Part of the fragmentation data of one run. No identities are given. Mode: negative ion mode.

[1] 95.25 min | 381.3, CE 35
```text
(119.0 12)
(133.8 11)
(154.8 8)
(169.2 16)
(231.1 13)
(250.8 7)
(267.1 23)
(268.8 15)
(283.0 10)
(293.2 17)
(313.8 25)
(327.2 8)
(331.2 8)
(335.4 16)
(336.3 16)
(337.2 36)
(338.2 15)
(341.0 13)
(345.4 18)
(361.4 20)
(363.2 100)
(364.0 13)
```

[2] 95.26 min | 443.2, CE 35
```text
(271.4 27)
(337.3 4)
(341.0 4)
(349.2 8)
(353.5 9)
(355.5 9)
(377.2 6)
(381.1 100)
(388.4 28)
(389.5 12)
(390.4 5)
(399.1 8)
(399.9 4)
(401.2 7)
(407.5 4)
(409.2 8)
(427.3 30)
(428.1 5)
```

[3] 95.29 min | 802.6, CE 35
```text
(458.1 6)
(551.0 3)
(742.5 52)
(743.6 100)
(747.2 4)
(756.8 6)
(757.6 15)
(767.6 4)
(775.1 4)
(783.2 4)
(785.4 15)
(786.2 5)
(787.0 5)
(794.2 7)
(796.3 6)
```

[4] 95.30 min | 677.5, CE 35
```text
(272.2 5)
(340.1 5)
(352.9 14)
(409.0 4)
(463.6 7)
(588.6 11)
(594.4 9)
(603.8 10)
(613.1 12)
(615.6 5)
(631.7 30)
(632.4 6)
(633.5 13)
(634.3 5)
(635.9 4)
(640.4 4)
(642.9 8)
(646.6 11)
(660.3 100)
(661.2 43)
(670.6 6)
(677.5 8)
```

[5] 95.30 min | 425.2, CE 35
```text
(267.1 6)
(271.4 4)
(277.3 7)
(287.3 4)
(298.3 6)
(299.5 7)
(325.7 7)
(327.3 5)
(335.3 40)
(341.2 7)
(345.3 6)
(353.3 38)
(354.1 5)
(356.9 5)
(370.9 28)
(379.2 32)
(381.5 45)
(389.3 14)
(393.3 5)
(404.9 7)
(407.3 100)
(408.1 11)
```

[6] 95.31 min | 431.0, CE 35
```text
(169.0 22)
(253.2 7)
(281.2 18)
(282.3 10)
(330.7 9)
(340.3 13)
(341.5 21)
(342.3 23)
(344.2 9)
(353.4 7)
(368.9 13)
(374.5 8)
(383.8 9)
(384.8 34)
(387.2 7)
(388.9 10)
(395.0 9)
(402.3 7)
(412.9 100)
(413.6 24)
(414.4 7)
(415.1 11)
```

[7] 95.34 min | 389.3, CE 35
```text
(371.3 100)
(372.4 13)
(373.4 11)
```

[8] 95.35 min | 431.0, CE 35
```text
(168.8 23)
(221.9 10)
(230.9 16)
(245.3 11)
(264.3 10)
(265.3 8)
(281.0 83)
(330.9 8)
(337.4 9)
(339.2 23)
(340.3 18)
(341.5 13)
(342.4 12)
(343.4 18)
(349.4 8)
(370.8 27)
(373.4 12)
(377.0 8)
(384.6 26)
(385.2 9)
(412.7 100)
(413.4 66)
```

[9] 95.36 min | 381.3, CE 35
```text
(168.9 8)
(175.4 8)
(179.2 4)
(240.1 5)
(251.4 10)
(255.0 5)
(285.2 7)
(285.8 6)
(295.4 4)
(309.3 4)
(313.4 16)
(319.2 23)
(321.5 5)
(335.3 30)
(337.1 22)
(341.2 8)
(345.2 17)
(350.9 4)
(352.7 12)
(363.3 100)
(367.1 4)
(381.2 8)
```

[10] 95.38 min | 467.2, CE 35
```text
(421.2 5)
(423.4 3)
(448.4 6)
(449.4 100)
(450.4 29)
```

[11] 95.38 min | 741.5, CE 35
```text
(277.2 10)
(339.4 4)
(483.5 20)
(505.4 100)
(561.3 3)
(567.8 3)
(691.6 4)
(723.4 8)
(732.9 5)
(741.6 7)
```

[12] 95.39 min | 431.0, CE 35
```text
(169.0 38)
(179.2 7)
(189.0 10)
(230.9 7)
(263.5 20)
(281.0 77)
(282.1 6)
(312.1 8)
(326.5 9)
(339.3 9)
(341.3 11)
(342.3 30)
(348.3 9)
(356.4 9)
(369.4 7)
(373.4 12)
(390.4 7)
(391.2 7)
(412.1 13)
(413.2 100)
(421.2 12)
(430.9 11)
```

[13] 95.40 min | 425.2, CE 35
```text
(243.3 9)
(267.5 10)
(277.2 24)
(295.3 28)
(306.7 18)
(327.2 9)
(337.6 9)
(341.3 17)
(353.2 43)
(357.1 12)
(363.4 43)
(367.3 24)
(369.2 12)
(379.1 31)
(381.2 42)
(386.6 9)
(389.4 29)
(393.1 13)
(405.3 40)
(406.7 64)
(407.3 100)
(408.3 9)
```

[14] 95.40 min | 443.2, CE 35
```text
(197.0 6)
(211.2 3)
(235.3 4)
(271.2 20)
(296.0 5)
(331.6 6)
(335.4 3)
(349.2 10)
(353.4 15)
(355.2 9)
(357.0 5)
(373.4 5)
(381.1 100)
(385.0 6)
(388.5 16)
(399.1 7)
(400.2 4)
(401.3 10)
(407.5 5)
(408.9 3)
(426.9 38)
(427.7 10)
```

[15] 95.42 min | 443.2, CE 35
```text
(183.1 5)
(199.4 4)
(231.1 5)
(257.1 6)
(259.4 4)
(277.4 8)
(293.0 12)
(305.4 6)
(335.1 12)
(341.4 5)
(353.3 46)
(357.3 6)
(370.9 12)
(387.4 100)
(389.5 17)
(390.6 4)
(398.8 13)
(399.6 4)
(406.7 6)
(407.5 9)
(425.1 37)
(426.2 4)
```

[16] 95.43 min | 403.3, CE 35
```text
(147.1 4)
(148.9 10)
(158.8 3)
(259.4 12)
(289.5 4)
(331.8 3)
(339.2 22)
(341.2 4)
(357.1 17)
(357.9 4)
(359.0 11)
(367.4 6)
(369.4 9)
(375.5 5)
(381.0 4)
(384.7 28)
(385.4 100)
(386.3 3)
(387.4 78)
(403.4 3)
```

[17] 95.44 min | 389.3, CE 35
```text
(371.3 100)
(372.4 10)
(373.4 10)
```

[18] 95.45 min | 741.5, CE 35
```text
(276.9 5)
(277.5 3)
(415.4 5)
(463.1 3)
(483.6 7)
(487.5 4)
(505.3 100)
(657.0 3)
(723.5 16)
```

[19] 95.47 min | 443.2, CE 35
```text
(194.7 7)
(259.1 9)
(282.2 5)
(293.0 16)
(317.2 7)
(324.2 13)
(335.4 20)
(337.4 21)
(339.5 14)
(353.5 60)
(361.1 7)
(371.2 16)
(387.4 100)
(388.2 11)
(389.3 20)
(390.3 7)
(397.3 12)
(400.6 6)
(407.3 19)
(414.5 9)
(424.8 22)
(425.4 39)
```

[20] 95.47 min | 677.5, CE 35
```text
(346.0 17)
(395.1 14)
(407.9 21)
(472.3 34)
(519.7 28)
(545.5 25)
(567.2 33)
(586.0 20)
(617.2 23)
(623.4 49)
(628.8 17)
(630.8 51)
(631.6 44)
(633.4 86)
(634.3 100)
(641.3 62)
(645.1 45)
(659.0 94)
(659.9 61)
(668.9 92)
(673.7 16)
(677.8 97)
```

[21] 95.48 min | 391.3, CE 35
```text
(301.0 3)
(327.4 15)
(333.2 3)
(337.3 10)
(345.2 100)
(373.3 47)
(374.2 4)
```

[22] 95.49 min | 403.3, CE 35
```text
(148.9 8)
(235.9 5)
(290.3 9)
(309.3 6)
(329.5 3)
(332.0 3)
(339.4 67)
(343.4 7)
(347.2 15)
(357.3 11)
(358.0 8)
(359.1 7)
(360.0 5)
(365.2 4)
(371.4 18)
(374.8 4)
(383.3 27)
(384.9 28)
(385.5 39)
(387.4 100)
```

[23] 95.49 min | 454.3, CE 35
```text
(407.7 12)
(408.4 100)
(436.0 8)
```

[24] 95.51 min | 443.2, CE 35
```text
(211.0 15)
(269.2 11)
(277.4 16)
(281.0 11)
(293.1 16)
(335.4 12)
(337.3 18)
(339.4 15)
(345.3 10)
(353.4 34)
(355.4 15)
(374.5 11)
(375.2 10)
(387.4 100)
(388.7 30)
(389.6 16)
(390.3 10)
(397.1 8)
(399.3 25)
(407.3 41)
(425.2 85)
(442.8 22)
```

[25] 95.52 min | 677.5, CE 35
```text
(294.9 10)
(471.5 10)
(477.4 10)
(501.3 26)
(544.2 17)
(575.0 9)
(605.1 15)
(605.7 13)
(609.0 13)
(612.8 19)
(615.7 31)
(619.7 19)
(631.1 55)
(631.8 9)
(633.4 40)
(650.2 20)
(659.2 100)
(660.5 43)
(662.4 13)
(663.2 11)
(668.6 19)
(677.7 26)
```

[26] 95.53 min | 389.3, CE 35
```text
(327.4 13)
(337.1 9)
(345.2 100)
(355.3 3)
(372.7 4)
(373.4 50)
(374.7 5)
(375.4 8)
```

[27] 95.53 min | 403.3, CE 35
```text
(227.2 6)
(240.9 8)
(241.7 8)
(261.3 4)
(281.4 4)
(299.6 11)
(313.4 6)
(315.0 7)
(339.3 50)
(341.7 6)
(347.5 9)
(356.9 16)
(359.4 25)
(360.1 6)
(361.3 5)
(362.5 4)
(366.8 4)
(374.7 6)
(384.6 25)
(385.4 100)
(386.1 6)
(387.4 59)
```

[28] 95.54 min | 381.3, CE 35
```text
(227.2 7)
(235.1 8)
(267.1 31)
(293.5 20)
(301.4 6)
(302.3 19)
(305.1 10)
(312.3 7)
(313.1 9)
(321.4 24)
(323.2 14)
(325.1 9)
(335.3 27)
(337.3 43)
(338.2 11)
(339.1 11)
(345.5 11)
(353.2 9)
(359.3 6)
(363.4 100)
(365.6 6)
(381.2 7)
```

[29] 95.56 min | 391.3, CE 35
```text
(305.2 4)
(327.3 13)
(337.2 9)
(345.2 100)
(355.3 5)
(356.3 3)
(372.6 10)
(373.3 67)
(374.5 4)
(375.4 4)
```

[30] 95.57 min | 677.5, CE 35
```text
(271.4 48)
(273.1 8)
(289.1 16)
(297.0 35)
(413.1 11)
(493.2 16)
(497.6 9)
(511.7 17)
(519.1 26)
(577.6 9)
(605.3 9)
(609.6 22)
(613.0 42)
(615.0 19)
(619.8 16)
(623.3 15)
(633.0 23)
(641.4 15)
(651.6 10)
(658.9 96)
(660.2 100)
(677.8 22)
```

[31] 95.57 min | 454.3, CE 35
```text
(407.5 18)
(408.4 100)
(436.0 8)
```

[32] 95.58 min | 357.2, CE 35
```text
(215.2 4)
(257.2 5)
(271.3 4)
(297.2 4)
(323.2 5)
(339.3 100)
(341.4 16)
```

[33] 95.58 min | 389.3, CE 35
```text
(371.3 100)
(372.4 14)
(373.3 10)
```

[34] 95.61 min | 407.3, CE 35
```text
(343.3 9)
(389.3 100)
```

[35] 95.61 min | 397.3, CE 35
```text
(195.1 8)
(239.1 4)
(267.5 5)
(307.4 6)
(309.2 6)
(310.0 3)
(325.4 36)
(333.3 4)
(335.3 11)
(339.3 5)
(343.4 100)
(351.5 8)
(353.2 24)
(355.8 4)
(359.2 8)
(361.2 8)
(362.0 11)
(365.1 4)
(369.3 6)
(379.0 95)
(379.9 34)
(381.2 8)
```

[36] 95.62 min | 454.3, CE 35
```text
(407.5 21)
(408.4 100)
(435.3 4)
```

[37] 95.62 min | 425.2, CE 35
```text
(251.3 8)
(258.9 6)
(334.9 3)
(337.5 6)
(353.4 9)
(363.3 20)
(364.8 4)
(367.3 12)
(371.2 13)
(379.5 20)
(381.3 15)
(389.5 11)
(397.4 5)
(405.2 8)
(407.4 100)
(408.4 8)
(425.5 4)
```

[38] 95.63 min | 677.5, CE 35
```text
(269.6 11)
(320.1 19)
(368.3 30)
(396.1 11)
(409.6 18)
(413.0 13)
(535.5 14)
(551.1 12)
(594.1 11)
(602.3 12)
(622.2 16)
(630.7 23)
(632.6 16)
(634.2 30)
(642.3 55)
(643.1 21)
(645.6 15)
(651.3 18)
(657.9 41)
(660.0 100)
(660.7 18)
(661.6 21)
```

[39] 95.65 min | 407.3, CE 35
```text
(343.4 10)
(389.4 100)
```

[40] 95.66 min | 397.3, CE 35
```text
(239.2 4)
(251.3 7)
(257.2 6)
(269.3 3)
(310.9 6)
(325.4 43)
(328.9 5)
(335.4 10)
(343.4 100)
(353.4 16)
(355.2 6)
(361.1 8)
(369.2 3)
(377.3 4)
(378.9 51)
(379.9 11)
```

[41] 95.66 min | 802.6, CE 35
```text
(255.3 5)
(714.1 4)
(742.6 100)
(784.6 4)
```

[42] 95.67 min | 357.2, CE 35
```text
(201.2 4)
(285.4 4)
(287.3 4)
(299.3 4)
(301.3 4)
(315.2 3)
(323.3 5)
(339.3 100)
(341.3 14)
```

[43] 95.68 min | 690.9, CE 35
```text
(353.1 7)
(406.3 5)
(431.3 7)
(479.4 3)
(528.3 7)
(558.5 6)
(622.4 6)
(627.3 6)
(629.1 10)
(632.1 10)
(643.6 12)
(644.5 100)
(647.5 9)
(654.9 3)
(655.8 8)
(656.8 8)
(663.6 5)
(672.8 32)
(673.9 7)
(677.1 5)
(681.5 30)
(690.9 47)
```

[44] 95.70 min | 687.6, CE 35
```text
(641.7 100)
(642.3 3)
(669.8 5)
```

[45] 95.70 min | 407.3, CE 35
```text
(329.4 4)
(343.4 10)
(389.4 100)
```

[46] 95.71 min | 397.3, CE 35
```text
(195.1 6)
(229.2 10)
(249.3 3)
(267.3 3)
(317.5 9)
(325.5 30)
(327.6 5)
(329.1 14)
(339.5 8)
(343.4 100)
(353.2 17)
(353.9 6)
(357.2 5)
(361.3 5)
(377.4 7)
(379.0 94)
(380.0 46)
(397.1 4)
```

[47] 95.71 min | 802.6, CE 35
```text
(742.5 100)
(756.4 5)
```

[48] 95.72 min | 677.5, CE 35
```text
(361.9 14)
(542.5 19)
(574.2 15)
(582.4 13)
(592.9 27)
(597.4 19)
(599.7 24)
(612.4 17)
(615.2 47)
(618.6 28)
(624.3 24)
(630.2 35)
(631.4 30)
(632.3 49)
(635.0 18)
(636.0 42)
(647.4 27)
(653.2 31)
(660.2 100)
(661.3 34)
(670.9 21)
(677.7 26)
```

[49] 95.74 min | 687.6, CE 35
```text
(641.7 100)
(668.9 4)
(671.3 4)
(672.3 3)
```

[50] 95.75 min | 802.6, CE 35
```text
(742.6 100)
(802.7 3)
```

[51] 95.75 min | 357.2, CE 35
```text
(231.1 3)
(257.2 6)
(269.3 3)
(271.4 4)
(285.2 4)
(297.4 5)
(299.3 6)
(313.1 3)
(323.2 6)
(339.3 100)
(341.3 21)
```

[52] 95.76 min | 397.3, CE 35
```text
(151.0 7)
(325.4 4)
(327.3 4)
(337.4 4)
(343.4 22)
(353.4 6)
(355.4 9)
(363.9 20)
(365.5 5)
(381.2 33)
(381.9 100)
```

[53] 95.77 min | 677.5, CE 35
```text
(271.3 100)
(285.3 9)
(331.2 23)
(351.2 20)
(376.6 22)
(396.6 15)
(411.1 32)
(436.2 22)
(446.7 17)
(567.7 25)
(575.6 13)
(595.1 20)
(611.1 32)
(612.3 10)
(633.6 28)
(635.6 38)
(636.4 8)
(643.9 72)
(647.3 13)
(660.7 19)
(661.4 53)
(670.7 11)
```

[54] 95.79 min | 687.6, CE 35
```text
(641.8 100)
(669.5 4)
```

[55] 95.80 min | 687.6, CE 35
```text
(435.1 3)
(563.3 3)
(641.7 15)
(642.7 100)
(671.1 4)
```

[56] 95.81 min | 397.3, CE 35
```text
(226.9 4)
(325.5 4)
(327.5 14)
(337.4 12)
(341.2 3)
(343.3 15)
(353.3 6)
(355.3 20)
(363.8 29)
(381.3 59)
(382.0 100)
```

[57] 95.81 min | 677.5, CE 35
```text
(300.2 10)
(393.1 30)
(396.1 20)
(550.4 16)
(566.8 18)
(570.5 15)
(579.7 23)
(599.6 18)
(605.8 26)
(609.8 15)
(611.1 18)
(615.7 25)
(632.3 93)
(633.0 22)
(635.1 27)
(641.9 19)
(660.0 100)
(660.8 17)
(661.5 42)
(662.3 24)
(669.1 40)
(671.6 29)
```

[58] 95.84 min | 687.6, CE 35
```text
(581.2 11)
(642.1 12)
(642.8 100)
(644.1 6)
(670.4 5)
(672.3 5)
(673.4 3)
(687.8 4)
```

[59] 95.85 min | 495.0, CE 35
```text
(242.1 4)
(414.6 3)
(431.1 100)
(433.7 5)
(449.2 5)
(450.9 3)
(456.1 7)
(458.3 11)
(476.9 21)
(477.6 7)
(495.0 10)
```

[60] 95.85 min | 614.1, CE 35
```text
(282.3 33)
(288.4 9)
(313.5 9)
(325.4 18)
(338.2 9)
(343.1 8)
(381.8 13)
(421.1 8)
(452.0 18)
(459.2 10)
(475.5 19)
(497.1 11)
(513.7 7)
(518.5 25)
(522.2 9)
(539.1 8)
(568.2 29)
(569.4 27)
(577.7 14)
(595.5 100)
(596.3 42)
(596.9 16)
```

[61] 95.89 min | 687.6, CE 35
```text
(581.0 8)
(641.9 16)
(642.8 100)
(644.3 3)
(650.3 3)
(652.3 4)
(670.4 16)
(674.2 3)
(679.0 3)
```

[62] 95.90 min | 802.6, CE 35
```text
(391.4 5)
(553.0 5)
(735.1 7)
(740.6 6)
(742.6 14)
(743.6 100)
(785.5 17)
(786.7 18)
(789.5 4)
(802.8 5)
```

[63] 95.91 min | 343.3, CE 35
```text
(311.3 5)
(312.5 3)
(313.4 3)
(325.3 100)
(327.2 8)
```

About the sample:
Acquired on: LTQ-FT (Thermo Fisher Scientific)
Sample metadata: a blank or control run
Title: LC-MS analysis of parsley
Repository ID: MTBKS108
